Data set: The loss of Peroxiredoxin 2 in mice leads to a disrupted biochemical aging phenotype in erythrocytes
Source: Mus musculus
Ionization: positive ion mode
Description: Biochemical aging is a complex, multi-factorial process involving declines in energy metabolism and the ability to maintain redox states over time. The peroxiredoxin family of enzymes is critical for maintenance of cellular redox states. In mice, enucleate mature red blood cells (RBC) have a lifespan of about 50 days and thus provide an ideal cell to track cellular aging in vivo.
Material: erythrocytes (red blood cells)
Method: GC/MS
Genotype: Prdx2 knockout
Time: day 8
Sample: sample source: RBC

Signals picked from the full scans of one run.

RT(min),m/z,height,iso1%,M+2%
12.15,57.1,1.8e5,-,-
12.15,71.1,1.2e5,-,-
12.15,201.2,1.1e5,-,-
12.15,83.1,1.1e5,-,-
12.15,313.3,1.0e5,23,-
12.15,56.2,9.5e4,-,-
12.15,95.1,9.0e4,-,-
12.15,93.1,8.0e4,-,-
12.15,67.1,7.4e4,-,-
12.15,97.1,7.4e4,-,-
12.15,98.0,7.1e4,-,-
12.15,81.1,6.5e4,-,-
12.15,89.2,6.5e4,-,-
12.15,171.1,6.2e4,-,-
12.15,91.2,6.0e4,-,-
12.15,70.2,5.9e4,-,-
12.16,59.1,6.4e4,-,-
12.16,299.2,1.0e5,20,-
12.16,149.1,5.8e4,-,-
12.18,66.2,7.4e4,-,-
12.19,206.6,2.0e5,-,-
12.19,147.9,6.1e4,-,-
12.20,76.5,6.7e4,-,-
12.22,133.1,9.0e4,-,-
12.22,148.1,7.4e4,-,-
12.23,72.4,9.6e4,-,-
12.23,221.2,5.9e4,-,-
12.24,206.3,1.0e5,-,-
12.26,280.7,9.9e4,-,-
12.26,117.2,6.2e4,-,-
12.26,132.6,8.7e4,-,-
12.26,131.0,6.1e4,-,-
12.27,96.0,7.1e4,-,-
12.27,95.1,6.8e4,-,-
12.28,75.2,2.2e5,-,-
12.28,206.6,1.2e5,-,-
12.29,192.5,5.9e4,-,-
12.30,149.1,6.4e4,-,-
12.30,91.2,6.3e4,-,-
12.30,193.2,5.9e4,-,-
12.31,130.8,6.2e4,-,-
12.32,281.2,1.6e5,-,-
12.33,298.9,6.5e4,-,-
12.34,58.1,6.2e4,-,-
12.34,77.0,1.0e5,-,-
12.34,149.1,5.8e4,-,-
12.35,280.9,1.1e5,-,-
12.35,217.2,7.9e4,-,-
12.35,148.3,5.9e4,-,-
12.35,204.2,2.5e5,-,-
12.36,203.6,7.6e4,-,-
12.37,206.3,1.1e5,-,-
12.37,146.7,1.0e5,-,-
12.38,146.3,6.7e4,-,-
12.38,132.7,6.2e4,-,-
12.38,281.1,1.2e5,-,-
12.38,59.1,6.0e4,-,-
12.39,299.2,1.1e5,-,-
12.40,78.9,1.1e5,-,-
12.40,132.0,6.0e4,-,-
12.41,71.1,2.5e5,-,-
12.41,104.2,2.2e5,-,-
12.41,69.1,2.0e5,-,-
12.41,78.1,1.9e5,-,-
12.41,301.5,1.8e5,-,-
12.41,134.1,1.7e5,-,-
12.41,89.1,1.5e5,-,-
12.41,85.2,1.4e5,-,-
12.41,65.0,1.3e5,-,-
12.41,119.1,1.1e5,-,-
12.41,106.1,9.1e4,-,-
12.41,118.2,8.9e4,-,-
12.41,97.1,8.4e4,-,-
12.41,79.2,8.1e4,-,-
12.41,70.1,7.9e4,-,-
12.41,131.0,7.6e4,-,-
12.41,54.2,6.3e4,-,-
12.41,53.3,6.0e4,-,-
12.41,56.2,1.3e5,-,-
12.41,77.1,1.2e5,-,-
12.41,117.1,1.1e5,-,-
12.41,191.1,1.1e5,-,-
12.41,103.1,9.7e4,-,-
12.41,84.0,7.7e4,-,-
12.41,76.2,7.2e4,-,-
12.41,300.2,6.5e4,-,-
12.43,210.1,6.5e4,-,-
12.45,148.3,6.5e4,-,-
12.46,93.1,9.6e4,-,-
12.46,221.3,6.2e4,-,-
12.47,191.1,1.0e5,-,-
12.47,282.1,6.8e4,-,-
12.47,267.2,6.1e4,-,-
12.48,206.6,2.6e5,-,-
12.48,221.3,8.1e4,-,-
12.50,217.2,1.1e5,24,24
12.51,205.3,9.9e4,-,-
12.51,204.3,8.1e4,-,-
12.51,203.7,7.1e4,-,-
12.51,217.4,6.5e4,-,-
